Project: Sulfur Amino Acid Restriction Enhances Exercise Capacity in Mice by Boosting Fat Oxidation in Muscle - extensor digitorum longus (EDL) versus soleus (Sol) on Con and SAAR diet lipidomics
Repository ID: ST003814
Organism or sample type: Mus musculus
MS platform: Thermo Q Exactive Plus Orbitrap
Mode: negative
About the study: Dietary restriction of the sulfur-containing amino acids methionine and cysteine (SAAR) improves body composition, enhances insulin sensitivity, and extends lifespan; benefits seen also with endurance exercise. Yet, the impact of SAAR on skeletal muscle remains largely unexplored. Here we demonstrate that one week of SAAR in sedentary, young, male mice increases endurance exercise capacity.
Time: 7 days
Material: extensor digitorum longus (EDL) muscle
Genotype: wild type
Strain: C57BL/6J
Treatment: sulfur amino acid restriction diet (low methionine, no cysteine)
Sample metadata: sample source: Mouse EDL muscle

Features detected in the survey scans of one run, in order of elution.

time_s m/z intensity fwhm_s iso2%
334 269.838 1.1e5 33 -
334 240.970 1.1e5 29 -
336 292.992 1.1e5 32 -
336 271.835 1.0e5 35 -
336 217.039 8.2e4 24 -
337 290.030 8.0e4 21 -
339 864.577 3.3e4 33 -
340 219.809 2.9e4 35 -
342 202.026 2.0e4 23 -
343 217.108 5.5e4 29 -
345 293.993 2.6e4 8 -
345 321.876 2.6e4 53 -
345 245.984 2.4e4 12 -
346 217.103 2.7e4 17 -
346 653.339 2.6e4 26 -
346 257.953 2.2e4 12 -
346 449.240 2.1e4 23 -
346 402.133 2.1e4 12 -
346 238.969 2.0e4 20 -
348 353.161 2.4e4 56 -
348 387.167 2.3e4 18 -
349 421.172 2.8e4 11 -
349 299.820 2.4e4 33 -
351 791.543 3.3e4 41 -
352 489.271 3.5e4 65 -
352 492.254 3.1e4 14 -
352 651.324 2.6e4 26 -
352 217.812 2.0e4 14 -
352 607.298 1.9e4 9 -
354 577.287 3.7e4 42 -
355 257.948 1.8e4 14 -
357 527.227 3.0e4 18 -
357 432.954 3.0e4 41 -
357 545.260 2.1e4 42 -
357 325.129 2.1e4 27 -
357 431.193 1.9e4 27 -
358 437.208 5.4e4 36 -
358 214.810 3.3e4 42 -
358 554.246 2.8e4 14 -
360 319.879 3.6e4 66 -
360 453.190 3.4e4 18 -
360 357.880 2.6e4 30 -
360 412.161 2.6e4 29 -
361 280.984 5.5e4 42 -
361 413.155 3.1e4 35 -
361 367.177 2.1e4 17 -
361 255.952 1.8e4 15 -
363 463.219 2.7e4 26 -
363 477.270 2.6e4 42 -
363 375.167 1.9e4 18 -
363 329.140 1.8e4 9 -
365 383.169 2.2e4 30 -
365 421.187 2.0e4 14 -
366 397.188 2.2e4 41 -
368 537.256 2.6e4 15 -
368 519.245 2.2e4 47 -
369 298.943 1.1e5 51 -
371 228.161 5.7e4 36 -
371 355.856 4.3e4 62 -
371 475.984 3.1e4 15 -
371 425.219 2.2e4 12 -
372 803.393 7.6e4 17 -
372 473.986 3.9e4 14 -
372 345.229 3.4e4 87 -
372 877.430 3.3e4 11 -
372 343.140 2.4e4 57 -
372 433.246 2.1e4 13 -
372 485.276 2.0e4 14 -
372 526.215 2.0e4 12 -
374 691.296 6.0e4 14 48
374 765.333 3.0e4 6 -
374 225.077 2.3e4 50 -
375 298.174 2.1e4 16 -
375 563.307 2.1e4 39 -
377 644.278 1.0e5 13 -
377 455.229 2.0e4 38 -
378 490.018 4.1e4 7 -
378 492.015 4.0e4 7 -
378 254.177 3.3e4 50 -
378 411.179 2.5e4 9 -
378 637.308 2.0e4 21 -
380 787.398 5.9e4 13 -
380 640.328 5.3e4 17 -
380 836.540 2.8e4 91 -
380 425.159 2.5e4 15 -
380 861.435 2.1e4 9 -
381 713.361 9.7e4 16 -
381 461.204 5.4e4 20 -
381 702.320 3.3e4 15 -
381 561.292 3.3e4 66 -
381 563.272 3.2e4 59 -
381 543.280 2.1e4 23 -
381 559.276 1.9e4 12 -
383 273.171 5.3e4 67 -
383 628.283 4.7e4 18 -
383 601.265 4.4e4 21 -
383 405.015 4.2e4 35 -
383 351.182 2.8e4 63 -
383 545.297 2.5e4 58 -
384 531.281 4.1e4 68 -
384 697.366 3.6e4 30 -
384 675.302 3.2e4 14 -
384 471.260 3.1e4 96 -
384 771.403 2.5e4 10 -
384 283.111 2.1e4 20 -
384 277.108 1.9e4 15 -
384 202.117 1.8e4 16 -
386 403.018 5.3e4 35 -
386 547.276 4.0e4 68 -
386 511.276 2.8e4 8 -
386 567.302 2.8e4 14 -
386 575.308 2.5e4 29 -
386 513.270 2.0e4 49 -
386 318.981 2.0e4 21 -
387 491.250 1.1e5 18 -
387 496.204 9.2e4 11 -
387 551.271 6.8e4 15 -
387 623.329 6.0e4 53 -
387 554.246 5.4e4 17 -
387 383.171 3.6e4 17 -
387 479.215 2.9e4 6 -
387 216.132 2.4e4 39 -
387 523.276 2.4e4 23 -
389 527.227 5.3e4 15 -
389 573.292 2.2e4 27 -
389 417.250 2.0e4 65 -
389 583.254 1.9e4 9 -
390 549.256 3.4e4 18 -
390 457.151 3.0e4 23 -
390 473.276 2.9e4 90 -
390 398.032 2.2e4 21 -
390 226.181 2.0e4 21 -
390 373.271 2.0e4 12 -
390 610.273 1.8e4 17 -
392 793.383 6.3e4 17 -
392 437.240 3.1e4 11 -
392 843.424 3.1e4 18 -
392 518.013 3.1e4 41 -
392 507.281 1.9e4 26 -
392 511.232 1.9e4 14 -
393 305.140 3.7e4 74 -
393 605.318 3.4e4 69 -
393 607.334 3.0e4 48 -
393 433.209 2.7e4 15 -
393 485.239 2.7e4 59 -
393 433.246 2.2e4 14 -
393 612.289 2.2e4 17 -
395 549.292 6.3e4 62 -
395 213.016 3.6e4 101 -
395 520.010 3.1e4 36 -
395 268.192 3.0e4 36 -
395 256.192 2.5e4 30 -
395 587.308 2.3e4 24 -
396 417.192 7.4e4 57 -
396 287.187 5.5e4 57 -
396 275.166 3.1e4 23 -
396 753.393 3.0e4 25 -
396 270.180 2.3e4 23 -
398 315.182 9.4e4 60 -
398 368.977 7.0e4 17 -
398 769.388 4.3e4 19 -
398 533.297 3.4e4 72 -
398 217.145 3.1e4 62 -
398 412.967 2.6e4 11 -
398 237.077 2.6e4 111 -
399 591.303 3.8e4 52 -
399 827.429 2.1e4 13 -
401 325.166 1.0e5 71 23
401 477.236 9.8e4 10 -
401 297.047 5.0e4 15 -
401 573.329 2.7e4 21 -
401 758.347 2.2e4 12 -
401 731.327 2.1e4 9 -
401 591.340 1.8e4 11 -
402 695.351 4.5e4 22 -
402 273.063 3.5e4 122 -
402 497.218 3.4e4 28 -
402 453.190 2.2e4 7 -
402 395.208 2.1e4 12 -
404 251.129 1.0e5 56 -
404 349.203 6.7e4 60 -
404 355.213 5.2e4 72 -
404 601.323 3.9e4 18 -
404 580.067 3.5e4 19 -
404 515.286 3.2e4 72 -
404 679.356 2.8e4 36 -
405 457.281 3.3e4 81 -
405 623.293 2.9e4 33 -
407 369.192 8.2e4 13 -
407 270.208 6.5e4 21 -
407 295.192 4.7e4 67 -
407 211.036 3.4e4 55 -
407 309.135 3.3e4 77 -
407 291.124 2.9e4 54 -
407 248.080 2.5e4 16 -
407 626.267 2.5e4 7 -
407 516.031 2.2e4 13 -
408 681.335 4.7e4 16 -
408 345.147 4.1e4 12 -
408 621.314 4.1e4 48 -
408 684.310 3.7e4 12 -
408 578.071 3.6e4 25 -
408 517.302 3.5e4 49 -
408 329.140 3.2e4 6 -
408 657.290 3.1e4 7 -
408 363.182 2.6e4 35 -
408 471.297 2.5e4 35 -
408 295.119 2.4e4 59 -
408 275.129 2.4e4 33 -
408 487.291 2.1e4 24 -
408 368.025 2.0e4 15 -
409 313.203 8.2e4 65 -
409 321.207 7.4e4 12 -
409 835.533 6.9e4 88 -
409 463.234 6.5e4 30 -
409 539.229 5.7e4 16 -
409 285.063 3.8e4 34 -
409 285.126 3.6e4 131 -
409 387.239 3.4e4 61 -
409 412.013 3.4e4 6 -
409 343.045 3.3e4 6 -
409 337.166 3.1e4 87 -
409 499.292 2.7e4 44 -
409 333.156 2.6e4 37 -
409 317.140 2.5e4 13 -
409 589.323 2.4e4 36 -
409 483.296 2.4e4 22 -
409 353.180 2.1e4 13 -
409 551.270 2.0e4 6 -
409 491.249 1.8e4 9 -
411 341.985 5.0e4 31 -
411 659.324 3.5e4 18 -
411 373.045 3.3e4 19 -
411 472.009 2.6e4 18 -
411 485.276 2.5e4 37 -
411 373.224 2.5e4 66 -
411 665.339 2.5e4 36 -
411 425.255 2.4e4 34 -
411 326.206 2.3e4 24 -
412 329.197 5.8e4 55 -
412 470.012 2.9e4 19 -
412 242.148 2.9e4 52 -
412 334.211 2.4e4 9 -
412 361.165 2.3e4 21 -
412 409.223 2.3e4 39 -
412 282.208 2.0e4 16 -
412 489.270 1.7e4 7 -
414 351.217 6.9e4 110 -
414 359.187 5.8e4 9 -
414 319.155 4.2e4 31 -
414 365.197 3.6e4 77 -
414 415.271 2.8e4 69 -
414 251.093 2.0e4 46 -
415 339.182 8.3e4 23 -
415 607.297 6.9e4 16 -
415 385.260 4.7e4 53 -
415 352.213 3.1e4 36 -
415 439.270 2.9e4 56 -
415 315.160 2.8e4 10 -
415 715.486 2.7e4 9 -
415 333.171 2.3e4 13 -
417 297.207 1.0e5 61 -
417 315.217 8.0e4 31 -
417 295.138 6.6e4 22 -
417 228.169 6.4e4 44 -
417 235.122 5.1e4 36 -
417 535.292 5.0e4 13 -
417 512.960 2.9e4 10 -
417 442.317 2.8e4 15 -
417 610.272 2.5e4 13 -
417 344.216 2.5e4 16 -
417 393.975 2.2e4 13 -
417 205.160 2.1e4 24 -
418 775.371 7.9e4 12 -
418 422.328 7.8e4 13 -
418 369.228 5.4e4 81 -
418 469.281 2.6e4 43 -
418 389.182 2.4e4 16 -
418 435.985 2.3e4 16 -
418 583.253 1.8e4 10 -
420 325.202 1.1e5 71 -
420 519.260 1.0e5 15 -
420 239.165 9.6e4 60 -
420 511.233 5.8e4 19 -
420 402.007 4.6e4 19 -
420 463.003 2.7e4 13 -
420 459.033 2.5e4 15 -
420 528.225 2.4e4 9 -
420 497.312 2.3e4 13 -
420 231.176 2.1e4 19 -
421 251.166 1.1e5 45 -
421 343.213 1.1e5 45 -
421 460.029 9.3e4 20 -
421 391.978 5.5e4 21 -
421 299.027 5.1e4 12 -
421 367.249 4.3e4 54 -
421 427.270 3.6e4 67 -
421 321.134 3.5e4 35 -
421 401.255 3.2e4 55 -
421 415.754 2.4e4 13 -
423 347.187 4.8e4 36 -
423 353.233 4.6e4 47 -
423 293.018 4.3e4 17 -
423 351.135 3.5e4 15 -
423 761.356 3.4e4 7 -
423 245.176 3.2e4 38 -
423 355.195 2.9e4 13 -
423 626.071 2.6e4 12 -
423 453.286 2.5e4 34 -
423 343.140 1.9e4 10 -
424 383.244 4.8e4 72 -
424 378.154 4.6e4 19 -
424 247.134 4.4e4 42 -
424 773.527 2.9e4 9 -
424 395.208 2.7e4 10 -
424 373.260 2.2e4 9 -
426 339.217 5.9e4 66 -
426 413.255 5.5e4 60 -
426 397.260 5.3e4 88 -
426 205.123 4.6e4 29 -
426 441.286 4.5e4 44 -
426 569.254 3.8e4 9 -
426 411.275 3.2e4 55 -
426 269.082 3.2e4 12 -
426 223.020 3.1e4 20 -
426 357.175 2.5e4 7 -
426 404.105 2.1e4 38 -
426 535.343 2.0e4 10 -
427 835.428 9.7e4 12 -
427 458.011 6.3e4 23 -
427 312.226 6.3e4 52 -
427 299.166 4.9e4 7 -
427 341.281 4.4e4 12 -
427 420.038 3.5e4 14 -
427 457.183 3.4e4 17 -
427 377.258 3.2e4 9 -
427 423.275 2.4e4 25 -
427 217.123 2.4e4 18 -
427 257.240 2.4e4 35 -
427 261.113 2.1e4 14 -
428 315.196 1.1e5 12 -
428 329.153 1.1e5 19 -
428 395.244 7.8e4 16 -
428 325.104 7.7e4 13 -
428 500.059 4.2e4 9 -
428 371.198 4.1e4 9 -
428 587.360 3.2e4 7 -
428 344.264 3.1e4 13 -
428 393.228 2.7e4 30 -
428 264.853 2.6e4 38 -
428 259.192 2.4e4 28 -
430 225.186 9.6e4 12 -
430 585.289 9.1e4 13 -
430 311.975 5.8e4 20 -
430 553.284 5.4e4 10 -
430 724.988 4.0e4 52 -
430 249.186 2.9e4 31 -
430 331.150 2.8e4 16 -
430 357.312 2.4e4 6 -
431 559.331 1.0e5 10 -
431 291.160 7.1e4 80 -
431 356.171 6.9e4 19 -
431 418.040 6.5e4 17 -
431 399.275 6.2e4 41 -
431 429.154 6.2e4 14 -
431 591.339 5.5e4 10 -
431 309.102 5.1e4 119 -
431 331.249 4.7e4 23 -
431 831.569 4.0e4 9 -
431 511.157 3.6e4 9 -
431 417.227 3.6e4 33 -
431 531.302 2.9e4 6 -
431 362.291 2.6e4 7 -
431 405.109 2.6e4 7 -
431 481.317 2.3e4 14 -
433 300.254 1.1e5 22 -
433 237.150 9.4e4 51 -
433 355.249 8.5e4 45 -
433 567.260 7.6e4 12 -
433 341.176 7.0e4 9 -
433 357.229 6.3e4 63 -
433 323.223 6.2e4 25 -
433 563.308 4.2e4 9 -
433 407.169 3.9e4 22 -
433 319.192 3.5e4 36 -
433 289.145 3.3e4 50 -
433 439.307 3.2e4 42 -
433 455.302 3.1e4 49 -
433 499.328 2.8e4 29 -
433 330.237 2.7e4 32 -
433 429.286 2.7e4 38 -
433 457.317 2.5e4 33 -
433 639.270 2.2e4 6 -
433 389.291 1.9e4 17 -
434 327.254 9.5e4 19 -
434 285.150 6.8e4 10 -
434 357.109 5.1e4 13 -
434 444.333 3.3e4 26 -
434 248.080 2.8e4 98 -
434 365.233 2.7e4 29 -
